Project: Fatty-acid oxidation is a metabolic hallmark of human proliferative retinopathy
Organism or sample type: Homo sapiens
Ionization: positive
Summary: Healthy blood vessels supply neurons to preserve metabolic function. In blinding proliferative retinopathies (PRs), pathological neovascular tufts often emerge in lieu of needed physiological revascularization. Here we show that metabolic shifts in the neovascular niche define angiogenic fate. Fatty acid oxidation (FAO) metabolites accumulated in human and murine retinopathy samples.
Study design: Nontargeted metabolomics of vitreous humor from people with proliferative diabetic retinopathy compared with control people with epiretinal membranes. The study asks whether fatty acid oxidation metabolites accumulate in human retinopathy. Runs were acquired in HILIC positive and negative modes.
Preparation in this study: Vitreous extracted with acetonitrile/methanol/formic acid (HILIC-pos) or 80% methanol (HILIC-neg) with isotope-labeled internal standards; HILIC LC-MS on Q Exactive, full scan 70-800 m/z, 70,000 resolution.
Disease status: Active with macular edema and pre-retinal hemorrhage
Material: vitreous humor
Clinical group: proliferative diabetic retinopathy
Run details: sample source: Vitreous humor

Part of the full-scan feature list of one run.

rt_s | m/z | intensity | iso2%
146 | 333.144 | 2.3e5 | -
146 | 426.358 | 2.2e5 | -
146 | 375.155 | 2.0e5 | -
146 | 111.117 | 1.9e5 | -
146 | 221.190 | 1.7e5 | -
146 | 184.170 | 1.7e5 | -
146 | 228.588 | 1.7e5 | -
146 | 183.174 | 1.7e5 | -
146 | 599.250 | 1.6e5 | -
146 | 127.112 | 1.3e5 | -
146 | 191.143 | 1.3e5 | -
146 | 225.196 | 1.3e5 | -
146 | 447.310 | 1.2e5 | -
146 | 347.160 | 1.1e5 | -
146 | 113.096 | 1.1e5 | -
146 | 171.101 | 1.0e5 | -
146 | 227.806 | 1.0e5 | -
146 | 458.347 | 1.0e5 | -
146 | 296.258 | 1.0e5 | -
146 | 237.185 | 9.2e4 | -
146 | 283.144 | 8.1e4 | -
146 | 223.169 | 7.8e4 | -
146 | 478.197 | 7.7e4 | -
146 | 380.337 | 7.5e4 | -
146 | 225.185 | 6.8e4 | -
146 | 167.143 | 6.7e4 | -
146 | 136.076 | 6.3e4 | -
147 | 229.180 | 8.0e5 | -
147 | 208.170 | 7.3e5 | -
147 | 354.337 | 6.5e5 | -
147 | 242.211 | 5.6e5 | -
147 | 133.101 | 5.5e5 | -
147 | 151.148 | 5.5e5 | -
147 | 115.075 | 5.1e5 | -
147 | 273.254 | 4.7e5 | -
147 | 121.101 | 4.0e5 | -
147 | 111.080 | 3.9e5 | -
147 | 97.065 | 3.7e5 | -
147 | 229.193 | 3.5e5 | -
147 | 129.091 | 3.3e5 | -
147 | 165.164 | 3.0e5 | -
147 | 266.152 | 2.9e5 | -
147 | 437.374 | 2.9e5 | -
147 | 151.112 | 2.7e5 | -
147 | 179.143 | 2.4e5 | -
147 | 197.154 | 2.3e5 | -
147 | 163.148 | 2.2e5 | -
147 | 245.175 | 2.1e5 | -
147 | 233.190 | 2.0e5 | -
147 | 169.122 | 2.0e5 | -
147 | 144.138 | 2.0e5 | -
147 | 438.379 | 1.9e5 | -
147 | 181.159 | 1.8e5 | -
147 | 161.132 | 1.8e5 | -
147 | 173.132 | 1.4e5 | -
147 | 195.138 | 1.3e5 | -
147 | 267.159 | 1.3e5 | -
147 | 266.211 | 1.3e5 | -
147 | 331.129 | 1.2e5 | -
147 | 210.185 | 1.2e5 | -
147 | 105.070 | 1.1e5 | -
147 | 191.128 | 1.1e5 | -
147 | 452.395 | 1.1e5 | -
147 | 253.180 | 1.0e5 | -
147 | 93.070 | 1.0e5 | -
147 | 203.179 | 9.8e4 | -
147 | 207.138 | 9.6e4 | -
147 | 157.086 | 8.9e4 | -
147 | 71.049 | 8.7e4 | -
147 | 156.138 | 8.2e4 | -
147 | 418.176 | 8.0e4 | -
147 | 424.363 | 7.8e4 | -
147 | 281.175 | 7.1e4 | -
147 | 207.174 | 6.9e4 | -
147 | 294.243 | 6.8e4 | -
147 | 350.305 | 6.8e4 | -
147 | 284.222 | 6.7e4 | -
147 | 464.181 | 6.2e4 | -
147 | 299.139 | 8.7e5 | -
147 | 147.117 | 3.7e5 | -
147 | 180.175 | 3.6e5 | -
147 | 289.249 | 2.5e5 | -
147 | 330.157 | 2.4e5 | -
147 | 227.164 | 2.3e5 | -
147 | 329.149 | 2.0e5 | -
147 | 182.962 | 1.4e5 | -
147 | 419.184 | 1.1e5 | -
147 | 137.132 | 1.1e5 | -
147 | 227.177 | 9.6e4 | -
147 | 453.368 | 7.6e4 | -
147 | 217.162 | 7.5e4 | -
147 | 124.112 | 7.3e4 | -
147 | 253.162 | 6.5e4 | -
148 | 183.138 | 6.5e5 | -
148 | 165.127 | 3.6e5 | -
148 | 85.065 | 2.6e5 | -
148 | 211.133 | 2.2e5 | -
148 | 116.107 | 1.5e5 | -
148 | 203.091 | 1.0e5 | -
148 | 201.148 | 9.5e4 | -
148 | 443.359 | 9.0e4 | -
148 | 272.258 | 8.6e4 | -
148 | 663.454 | 6.8e4 | -
148 | 213.148 | 5.7e4 | -
148 | 207.159 | 9.6e5 | 42
148 | 73.065 | 7.5e5 | -
148 | 218.154 | 4.9e5 | -
148 | 230.175 | 4.9e5 | -
148 | 131.107 | 2.9e5 | -
148 | 145.061 | 1.5e5 | -
148 | 194.154 | 1.1e5 | -
148 | 182.020 | 1.0e5 | -
148 | 149.117 | 8.3e4 | -
148 | 229.082 | 5.8e4 | -
149 | 279.093 | 1.2e5 | -
149 | 217.057 | 1.2e5 | -
149 | 343.188 | 7.2e4 | -
149 | 139.042 | 4.6e5 | -
149 | 186.149 | 3.0e5 | -
149 | 124.076 | 6.6e4 | -
150 | 174.051 | 2.7e5 | -
150 | 244.227 | 1.5e5 | -
150 | 223.115 | 1.5e5 | -
151 | 274.078 | 2.5e5 | -
151 | 275.185 | 7.6e4 | -
151 | 224.988 | 7.0e4 | -
151 | 198.149 | 1.1e6 | -
151 | 216.159 | 2.2e5 | -
151 | 234.149 | 7.9e4 | -
151 | 212.092 | 6.3e4 | -
152 | 227.212 | 9.2e4 | -
152 | 139.075 | 5.7e5 | -
152 | 123.080 | 4.0e5 | -
152 | 85.076 | 3.5e5 | -
152 | 170.154 | 6.9e4 | -
153 | 228.087 | 2.5e5 | -
153 | 242.175 | 2.2e5 | -
153 | 204.138 | 1.3e5 | -
153 | 220.133 | 9.4e4 | -
154 | 135.101 | 3.8e5 | -
154 | 437.374 | 1.6e5 | -
154 | 210.076 | 1.4e5 | -
154 | 200.972 | 8.8e4 | -
155 | 184.046 | 1.0e6 | -
155 | 102.091 | 4.1e5 | -
155 | 173.117 | 3.5e5 | -
155 | 214.084 | 1.1e5 | -
155 | 171.145 | 7.4e4 | -
156 | 184.133 | 3.1e5 | -
156 | 85.076 | 1.7e5 | -
156 | 167.020 | 1.2e5 | -
156 | 181.053 | 2.1e5 | -
156 | 228.159 | 6.9e4 | -
157 | 359.185 | 3.5e5 | -
157 | 171.145 | 9.4e4 | -
157 | 240.159 | 8.2e4 | -
157 | 163.042 | 6.6e4 | -
158 | 85.076 | 3.7e5 | -
158 | 105.033 | 2.1e5 | -
158 | 89.071 | 1.5e5 | -
158 | 379.191 | 1.2e5 | -
158 | 72.044 | 8.4e4 | -
158 | 361.139 | 1.3e5 | -
159 | 180.065 | 1.9e5 | -
159 | 172.146 | 1.4e5 | -
160 | 99.055 | 8.6e4 | -
160 | 196.060 | 7.6e4 | -
161 | 216.196 | 5.3e5 | -
161 | 158.118 | 1.5e5 | -
161 | 181.159 | 9.2e4 | -
162 | 123.080 | 2.5e5 | -
162 | 185.117 | 1.2e5 | -
162 | 173.165 | 8.3e4 | -
162 | 288.253 | 6.4e4 | -
162 | 255.158 | 6.3e4 | -
162 | 316.285 | 6.1e4 | -
163 | 245.174 | 1.6e5 | -
163 | 152.107 | 1.5e5 | -
163 | 537.165 | 5.7e4 | -
163 | 273.168 | 6.1e5 | -
163 | 124.112 | 1.3e5 | -
163 | 298.274 | 9.9e4 | -
164 | 142.123 | 3.6e5 | -
164 | 242.126 | 1.6e5 | -
164 | 471.379 | 1.3e5 | -
164 | 171.102 | 1.0e5 | -
164 | 121.028 | 8.9e4 | -
164 | 135.080 | 5.4e5 | -
164 | 85.076 | 2.4e5 | -
164 | 188.128 | 2.0e5 | -
164 | 157.134 | 1.3e5 | -
164 | 186.136 | 6.0e4 | -
164 | 272.162 | 5.9e4 | -
165 | 165.076 | 1.8e5 | -
165 | 251.185 | 1.8e5 | -
165 | 129.055 | 1.5e5 | -
165 | 299.149 | 1.5e5 | -
165 | 199.168 | 1.5e5 | -
165 | 171.121 | 1.4e5 | -
165 | 216.159 | 5.8e4 | -
